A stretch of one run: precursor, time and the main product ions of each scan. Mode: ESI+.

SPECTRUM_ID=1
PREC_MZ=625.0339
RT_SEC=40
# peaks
623.032[180]; 622.029[999]; 558.016[36]; 540.006[100]; 477.989[35]; 475.993[22]

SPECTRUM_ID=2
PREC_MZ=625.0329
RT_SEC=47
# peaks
623.031[186]; 622.029[999]; 558.017[38]; 540.005[105]; 477.989[44]; 475.994[22]
455.988[20]; 393.969[21]

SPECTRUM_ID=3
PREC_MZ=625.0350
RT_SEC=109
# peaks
623.032[179]; 622.028[999]; 558.017[38]; 540.005[107]; 477.988[40]; 475.993[22]
393.970[21]

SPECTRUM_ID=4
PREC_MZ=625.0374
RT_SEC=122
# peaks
623.031[181]; 622.029[999]; 558.016[39]; 540.006[113]; 477.989[42]; 475.994[24]
393.970[23]

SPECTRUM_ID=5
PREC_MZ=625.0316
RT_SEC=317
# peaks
623.032[183]; 622.029[999]; 558.016[34]; 540.006[103]; 477.988[37]; 475.994[21]

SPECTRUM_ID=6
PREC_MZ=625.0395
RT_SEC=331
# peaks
623.032[177]; 622.029[999]; 558.017[37]; 540.006[105]; 477.989[42]; 475.994[24]
393.970[21]

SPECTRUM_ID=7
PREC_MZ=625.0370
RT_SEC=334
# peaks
623.032[183]; 622.029[999]; 558.016[33]; 540.005[101]; 477.989[35]; 475.995[20]

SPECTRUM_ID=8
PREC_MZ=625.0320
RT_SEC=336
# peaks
623.031[178]; 622.029[999]; 558.018[36]; 540.006[112]; 477.989[42]; 475.994[24]

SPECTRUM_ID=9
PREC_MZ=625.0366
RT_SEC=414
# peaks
623.031[175]; 622.029[999]; 558.016[38]; 540.006[111]; 477.989[40]; 475.994[23]
393.969[21]

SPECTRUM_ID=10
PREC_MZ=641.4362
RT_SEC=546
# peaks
641.435[999]; 639.407[43]

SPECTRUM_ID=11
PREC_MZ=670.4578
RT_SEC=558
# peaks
670.455[999]; 668.405[51]; 667.404[118]; 622.015[47]; 184.074[38]

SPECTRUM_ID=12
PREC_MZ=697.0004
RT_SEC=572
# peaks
505.333[999]; 175.133[938]

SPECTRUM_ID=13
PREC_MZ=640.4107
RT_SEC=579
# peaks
640.410[999]; 617.412[71]; 137.009[35]

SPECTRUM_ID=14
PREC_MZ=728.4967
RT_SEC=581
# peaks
728.500[999]; 339.288[40]; 184.075[54]

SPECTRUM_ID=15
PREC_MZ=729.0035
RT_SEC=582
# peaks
729.001[999]; 727.492[49]; 184.071[56]

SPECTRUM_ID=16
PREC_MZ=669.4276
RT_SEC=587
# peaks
669.431[999]; 667.397[157]; 646.426[114]; 622.036[39]; 184.076[51]

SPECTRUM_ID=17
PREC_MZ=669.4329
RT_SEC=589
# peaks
669.430[999]; 667.403[115]; 646.932[25]; 646.428[78]; 475.300[26]

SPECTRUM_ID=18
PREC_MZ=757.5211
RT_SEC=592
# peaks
757.522[999]; 755.457[114]; 185.076[54]; 184.073[346]

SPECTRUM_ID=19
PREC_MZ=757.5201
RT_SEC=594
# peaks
757.520[999]; 755.457[78]; 506.340[19]; 186.126[21]; 185.075[23]; 184.074[253]

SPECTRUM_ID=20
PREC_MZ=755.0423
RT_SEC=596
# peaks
738.510[349]; 563.375[380]; 447.291[358]; 186.127[380]; 184.075[999]; 157.101[362]
117.091[557]

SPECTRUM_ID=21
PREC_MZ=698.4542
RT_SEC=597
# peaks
698.453[999]; 675.957[43]; 675.457[84]

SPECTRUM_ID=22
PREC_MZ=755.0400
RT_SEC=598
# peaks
447.294[330]; 389.250[271]; 184.075[999]; 175.135[274]

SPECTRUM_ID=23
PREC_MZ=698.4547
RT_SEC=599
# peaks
698.453[999]; 676.452[29]; 675.958[40]; 675.449[72]; 603.542[22]; 417.247[20]

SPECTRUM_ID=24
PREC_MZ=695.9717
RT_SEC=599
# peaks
675.947[999]; 675.461[818]; 87.044[661]

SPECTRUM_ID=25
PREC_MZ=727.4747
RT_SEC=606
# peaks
727.476[999]; 704.983[38]; 704.470[46]

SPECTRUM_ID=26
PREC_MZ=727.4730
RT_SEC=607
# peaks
727.474[999]; 705.468[14]; 704.973[21]; 704.480[42]; 475.283[16]; 339.293[17]
184.073[20]; 87.045[22]

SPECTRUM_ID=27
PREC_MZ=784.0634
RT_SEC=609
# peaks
563.373[89]; 447.293[134]; 389.249[103]; 387.225[105]; 284.816[142]; 186.123[120]
184.074[999]; 175.132[126]; 117.087[113]; 99.082[90]

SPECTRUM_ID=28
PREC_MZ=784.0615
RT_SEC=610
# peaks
621.427[105]; 563.384[129]; 447.300[92]; 389.243[126]; 184.072[999]

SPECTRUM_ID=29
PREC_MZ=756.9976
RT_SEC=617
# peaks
756.996[999]; 755.456[68]; 734.491[20]; 733.993[53]; 733.502[52]; 284.811[19]
184.073[97]; 87.044[19]

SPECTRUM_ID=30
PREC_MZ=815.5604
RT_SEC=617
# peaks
815.561[999]; 795.546[20]; 737.500[16]; 621.431[19]; 563.386[17]; 447.291[20]
207.999[18]; 185.077[77]; 184.073[684]

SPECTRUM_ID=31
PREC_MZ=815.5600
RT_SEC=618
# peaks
815.564[999]; 795.533[9]; 680.463[12]; 679.465[19]; 622.427[11]; 563.380[20]
505.338[13]; 447.300[9]; 389.248[16]; 337.099[14]; 233.173[10]; 207.997[12]
186.122[13]; 185.076[17]; 184.073[423]; 117.092[14]

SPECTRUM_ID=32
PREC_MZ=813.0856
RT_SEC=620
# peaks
737.496[30]; 679.460[45]; 621.419[57]; 619.403[32]; 563.387[59]; 505.337[32]
447.290[47]; 389.257[42]; 371.245[33]; 244.164[31]; 215.144[40]; 208.001[94]
185.078[51]; 184.074[999]; 175.131[30]; 99.079[33]

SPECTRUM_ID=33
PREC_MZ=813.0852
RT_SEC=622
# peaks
679.481[46]; 629.555[39]; 621.419[58]; 563.382[40]; 505.335[80]; 207.999[67]
185.077[69]; 184.074[999]; 175.135[30]; 157.120[31]

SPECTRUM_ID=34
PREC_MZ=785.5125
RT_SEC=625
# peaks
785.515[999]; 763.015[31]; 762.508[26]; 417.248[29]; 200.128[23]; 190.900[22]
184.074[201]; 184.049[28]

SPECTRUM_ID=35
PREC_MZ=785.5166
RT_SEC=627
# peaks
785.516[999]; 783.027[15]; 765.514[12]; 763.525[13]; 763.012[19]; 762.517[39]
649.413[18]; 605.563[23]; 475.287[12]; 417.249[39]; 203.127[13]; 184.073[111]
87.043[20]

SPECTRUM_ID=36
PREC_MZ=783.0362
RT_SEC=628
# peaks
763.941[229]; 763.011[549]; 762.516[655]; 591.370[241]; 533.328[356]; 184.073[999]
87.045[257]

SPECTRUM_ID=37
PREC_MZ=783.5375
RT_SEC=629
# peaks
783.529[225]; 763.011[549]; 762.510[639]; 707.462[285]; 475.286[338]; 184.073[999]

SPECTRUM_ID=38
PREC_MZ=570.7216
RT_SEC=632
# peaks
570.718[999]; 569.048[44]; 447.299[49]

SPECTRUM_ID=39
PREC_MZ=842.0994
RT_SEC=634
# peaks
795.545[525]; 737.498[587]; 621.415[999]; 563.384[426]; 505.331[431]; 447.290[445]
389.249[436]; 233.176[611]; 190.902[374]; 186.126[402]; 184.077[611]; 175.130[620]
117.091[582]; 115.076[407]

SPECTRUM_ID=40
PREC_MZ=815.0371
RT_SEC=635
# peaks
815.040[999]; 812.550[34]; 792.025[21]; 791.534[42]; 591.368[28]; 533.332[27]
185.074[20]; 184.074[333]

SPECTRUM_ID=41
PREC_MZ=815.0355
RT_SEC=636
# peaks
815.038[999]; 792.530[16]; 792.025[39]; 791.522[38]; 649.417[13]; 591.375[22]
533.331[19]; 475.291[14]; 417.247[22]; 184.073[143]; 87.046[18]

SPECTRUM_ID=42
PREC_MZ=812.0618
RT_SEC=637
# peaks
792.034[142]; 791.537[240]; 649.405[146]; 592.372[109]; 591.373[109]; 533.334[245]
475.290[146]; 417.251[215]; 203.128[136]; 184.073[999]; 157.120[125]; 87.043[210]

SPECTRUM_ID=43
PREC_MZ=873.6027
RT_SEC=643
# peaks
873.603[999]; 679.469[15]; 621.417[26]; 563.379[22]; 447.296[13]; 371.240[12]
284.811[12]; 186.119[14]; 184.074[17]

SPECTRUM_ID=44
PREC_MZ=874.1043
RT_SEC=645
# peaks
874.105[999]; 872.596[72]; 795.549[9]; 737.491[9]; 679.461[11]; 621.417[14]
506.348[9]; 505.336[13]; 448.291[10]; 447.293[16]; 389.264[8]; 313.199[11]
244.158[9]; 186.123[10]; 184.077[8]; 175.134[29]; 117.089[11]

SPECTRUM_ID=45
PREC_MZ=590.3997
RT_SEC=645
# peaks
590.400[999]; 588.067[32]; 587.548[93]; 327.344[28]

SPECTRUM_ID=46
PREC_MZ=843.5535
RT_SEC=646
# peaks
843.556[999]; 823.534[12]; 765.497[18]; 707.441[17]; 649.411[14]; 591.372[24]
533.331[19]; 475.294[22]; 417.253[18]; 200.122[15]; 157.123[13]

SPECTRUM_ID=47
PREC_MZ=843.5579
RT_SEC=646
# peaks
843.558[999]; 841.081[13]; 821.048[21]; 820.561[31]; 649.404[14]; 592.376[16]
591.371[20]; 533.323[15]; 475.285[28]; 418.252[11]; 417.248[21]; 200.123[17]
184.074[18]; 87.043[11]

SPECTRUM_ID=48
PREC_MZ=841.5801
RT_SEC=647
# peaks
824.555[347]; 823.528[471]; 821.069[442]; 820.556[334]; 707.444[388]; 649.413[954]
591.368[850]; 533.332[491]; 476.309[479]; 475.287[999]; 417.241[479]; 157.122[471]

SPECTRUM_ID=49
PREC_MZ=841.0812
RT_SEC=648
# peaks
823.551[324]; 821.060[834]; 820.558[317]; 707.448[362]; 649.415[320]; 591.375[538]
533.333[320]; 475.288[740]; 359.200[276]; 200.124[999]; 184.071[396]; 87.044[327]

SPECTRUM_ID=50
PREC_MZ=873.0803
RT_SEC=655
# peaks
873.079[999]; 870.606[28]; 870.118[17]; 849.580[16]; 707.452[28]; 650.417[17]
649.409[26]; 591.381[18]; 475.292[22]; 417.246[16]; 229.139[17]; 190.902[21]
184.068[16]; 87.043[21]

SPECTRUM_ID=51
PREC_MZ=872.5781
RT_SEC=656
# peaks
872.578[999]; 870.593[19]; 870.113[15]; 851.084[10]; 850.076[15]; 849.578[11]
824.538[10]; 823.544[19]; 765.503[27]; 708.465[10]; 707.456[23]; 649.418[20]
592.379[11]; 591.366[17]; 533.328[18]; 533.286[10]; 475.298[22]; 418.254[15]
417.246[18]; 200.123[9]; 157.120[13]; 87.044[12]

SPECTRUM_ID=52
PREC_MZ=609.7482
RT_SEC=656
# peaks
609.749[999]; 607.746[31]; 607.532[40]; 447.296[23]; 389.251[22]; 310.310[35]
280.268[22]; 232.140[20]

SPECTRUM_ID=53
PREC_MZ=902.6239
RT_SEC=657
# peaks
902.624[999]; 900.142[19]; 873.090[23]; 872.580[22]; 853.592[13]; 795.547[26]
680.463[19]; 505.332[12]; 447.298[12]; 302.205[14]; 215.146[12]; 186.121[16]
117.087[13]

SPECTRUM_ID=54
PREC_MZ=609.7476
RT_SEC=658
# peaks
609.747[999]; 607.744[19]; 607.534[28]; 607.385[20]; 505.330[18]; 467.302[17]
409.271[26]; 389.250[19]

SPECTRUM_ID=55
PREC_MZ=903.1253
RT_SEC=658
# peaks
903.129[999]; 901.605[64]; 873.087[12]; 872.574[12]; 737.509[14]; 679.470[21]
621.418[21]; 505.329[19]; 447.296[18]; 389.251[18]; 186.124[16]; 175.133[21]
157.123[17]; 157.105[13]; 117.089[15]

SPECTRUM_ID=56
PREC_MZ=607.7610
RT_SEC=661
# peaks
605.401[999]; 447.295[911]

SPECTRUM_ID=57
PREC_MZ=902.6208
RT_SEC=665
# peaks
902.612[999]; 879.087[21]; 878.603[24]; 765.493[28]; 649.420[34]; 591.371[24]
533.331[22]; 475.291[30]; 399.246[20]; 200.121[20]; 99.083[28]; 87.045[30]

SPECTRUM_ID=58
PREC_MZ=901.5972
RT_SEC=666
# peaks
901.599[999]; 899.603[10]; 899.099[17]; 880.103[10]; 878.581[9]; 823.540[13]
765.500[21]; 708.452[10]; 707.460[25]; 649.413[14]; 591.371[18]; 533.339[16]
475.291[27]; 417.240[12]; 316.204[10]; 229.142[10]; 200.127[16]; 157.125[13]
99.080[23]; 87.046[12]

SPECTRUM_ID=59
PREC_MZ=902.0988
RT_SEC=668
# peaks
902.102[999]; 899.629[15]; 881.594[12]; 879.101[12]; 824.553[9]; 823.547[11]
765.505[12]; 707.453[20]; 649.415[22]; 592.376[10]; 591.373[19]; 534.330[8]
533.335[13]; 475.289[24]; 417.248[11]; 206.138[10]; 200.125[14]; 197.113[9]
157.125[9]; 145.086[9]; 115.078[12]; 99.081[11]

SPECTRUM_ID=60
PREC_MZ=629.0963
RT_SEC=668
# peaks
629.094[999]; 627.076[33]; 467.308[35]

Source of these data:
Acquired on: maXis
Study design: Untargeted metabolomics of a wide range of commercial cheeses from the Global FoodOmics project, extracted with ethanol. The design compares cheese types and styles, with blanks and standards as controls.
Run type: blank
Method: C18 RP-UHPLC, positive, maXis Impact
Study: GFOP - Food - Plate7 cheese
Tags: Global FoodOmics Food cheese untargeted
